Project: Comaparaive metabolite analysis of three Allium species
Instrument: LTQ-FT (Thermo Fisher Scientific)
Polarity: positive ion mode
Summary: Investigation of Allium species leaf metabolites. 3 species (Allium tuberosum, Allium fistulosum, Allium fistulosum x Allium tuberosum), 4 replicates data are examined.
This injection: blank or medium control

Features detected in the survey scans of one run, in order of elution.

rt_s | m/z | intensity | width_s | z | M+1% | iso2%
2636 | 1495.679 | 1.9e4 | 11 | - | - | -
2636 | 594.157 | 1.4e4 | 50 | - | - | -
2636 | 445.120 | 1.2e4 | 11 | - | - | -
2636 | 562.059 | 8.9e3 | 11 | - | - | -
2636 | 378.009 | 8.1e3 | 19 | - | - | -
2638 | 776.202 | 1.0e4 | 20 | - | - | -
2640 | 520.145 | 9.2e3 | 19 | - | - | -
2641 | 818.915 | 2.2e4 | 30 | - | - | -
2641 | 215.848 | 1.7e4 | 43 | - | - | -
2641 | 608.268 | 1.2e4 | 17 | - | - | -
2641 | 1118.691 | 1.2e4 | 28 | - | - | -
2641 | 236.178 | 1.1e4 | 11 | - | - | -
2643 | 480.165 | 1.3e4 | 24 | - | - | -
2645 | 236.165 | 1.4e4 | 26 | - | - | -
2645 | 579.270 | 1.3e4 | 11 | - | - | -
2645 | 389.099 | 1.1e4 | 24 | - | - | -
2647 | 1132.741 | 4.2e4 | 231 | - | - | -
2647 | 558.586 | 1.1e4 | 11 | - | - | -
2649 | 537.158 | 2.2e4 | 133 | - | - | -
2649 | 850.235 | 8.3e3 | 13 | - | - | -
2651 | 280.248 | 1.5e4 | 72 | - | - | -
2653 | 376.032 | 4.3e4 | 78 | - | - | -
2653 | 378.028 | 2.9e4 | 32 | - | - | -
2653 | 380.027 | 2.2e4 | 25 | - | - | -
2653 | 607.265 | 1.4e4 | 79 | - | - | -
2653 | 198.185 | 1.1e4 | 24 | - | - | -
2653 | 628.174 | 7.2e3 | 17 | - | - | -
2653 | 629.184 | 7.0e3 | 15 | - | - | -
2655 | 537.142 | 3.4e4 | 39 | - | - | -
2655 | 285.279 | 1.4e4 | 13 | - | - | -
2655 | 1132.704 | 1.2e4 | 30 | - | - | -
2655 | 612.158 | 9.5e3 | 19 | - | - | -
2655 | 864.250 | 8.9e3 | 11 | - | - | -
2655 | 380.015 | 6.0e3 | 13 | - | - | -
2657 | 378.019 | 8.9e3 | 13 | - | - | -
2658 | 610.296 | 3.3e4 | 24 | - | - | -
2658 | 297.137 | 1.7e4 | 32 | - | - | -
2658 | 612.177 | 1.2e4 | 15 | - | - | -
2658 | 776.217 | 1.1e4 | 28 | - | - | -
2658 | 376.022 | 8.6e3 | 19 | - | - | -
2660 | 593.147 | 1.4e4 | 17 | - | - | -
2660 | 629.204 | 1.4e4 | 15 | - | - | -
2660 | 540.145 | 1.2e4 | 49 | - | - | -
2662 | 519.131 | 1.4e4 | 42 | - | - | -
2662 | 223.015 | 1.3e4 | 43 | - | - | -
2664 | 266.233 | 2.5e4 | 26 | - | - | -
2664 | 669.174 | 1.4e4 | 28 | - | - | -
2664 | 372.101 | 9.6e3 | 9 | - | - | -
2664 | 568.184 | 7.3e3 | 9 | - | - | -
2664 | 380.021 | 6.9e3 | 9 | - | - | -
2666 | 539.605 | 2.1e4 | 32 | - | - | -
2666 | 359.742 | 2.0e4 | 23 | - | - | -
2666 | 556.157 | 1.1e4 | 30 | - | - | -
2666 | 810.973 | 7.2e3 | 17 | - | - | -
2668 | 389.100 | 1.2e4 | 23 | - | - | -
2668 | 541.618 | 1.2e4 | 11 | - | - | -
2670 | 540.605 | 2.5e4 | 73 | - | - | -
2670 | 609.311 | 2.1e4 | 394 | - | - | -
2670 | 628.208 | 1.7e4 | 15 | - | - | -
2670 | 269.814 | 1.4e4 | 21 | - | - | -
2670 | 1141.661 | 1.3e4 | 42 | - | - | -
2670 | 377.046 | 1.3e4 | 73 | - | - | -
2672 | 537.142 | 3.4e4 | 11 | - | - | -
2674 | 473.065 | 1.7e4 | 36 | - | - | -
2674 | 1126.690 | 1.1e4 | 23 | - | - | -
2674 | 540.957 | 9.5e3 | 19 | - | - | -
2675 | 389.103 | 3.4e4 | 6 | - | - | -
2675 | 249.206 | 3.0e4 | 202 | - | - | -
2675 | 481.162 | 2.0e4 | 8 | - | - | -
2675 | 489.037 | 1.2e4 | 19 | - | - | -
2675 | 562.060 | 1.1e4 | 30 | - | - | -
2675 | 285.279 | 9.9e3 | 15 | - | - | -
2677 | 1102.669 | 1.8e4 | 60 | - | - | -
2677 | 811.386 | 1.4e4 | 26 | - | - | -
2677 | 613.175 | 1.2e4 | 45 | - | - | -
2677 | 237.187 | 1.1e4 | 8 | - | - | -
2679 | 1124.721 | 1.3e4 | 36 | - | - | -
2681 | 541.275 | 1.6e4 | 17 | - | - | -
2681 | 463.148 | 7.2e3 | 11 | - | - | -
2683 | 810.376 | 3.8e4 | 9 | 2 | 57 | -
2683 | 553.262 | 2.1e4 | 32 | - | - | -
2683 | 539.625 | 1.7e4 | 28 | - | - | -
2683 | 466.132 | 1.7e4 | 19 | - | - | -
2683 | 540.146 | 1.5e4 | 15 | - | - | -
2685 | 378.025 | 2.0e4 | 19 | - | - | -
2685 | 463.115 | 1.3e4 | 41 | - | - | -
2687 | 236.165 | 1.4e4 | 15 | - | - | -
2687 | 391.285 | 1.4e4 | 40 | - | - | -
2687 | 235.186 | 7.1e3 | 11 | - | - | -
2691 | 540.940 | 2.1e4 | 11 | - | - | -
2691 | 554.186 | 1.4e4 | 8 | - | - | -
2693 | 343.267 | 2.2e4 | 13 | - | - | -
2693 | 481.162 | 1.5e4 | 9 | - | - | -
2693 | 297.083 | 1.4e4 | 9 | - | - | -
2694 | 280.248 | 1.7e4 | 30 | - | - | -
2694 | 744.193 | 1.7e4 | 81 | - | - | -
2694 | 359.749 | 1.7e4 | 30 | - | - | -
2694 | 555.165 | 8.9e3 | 15 | - | - | -
2694 | 521.118 | 8.9e3 | 13 | - | - | -
2696 | 776.219 | 1.4e4 | 28 | - | - | -
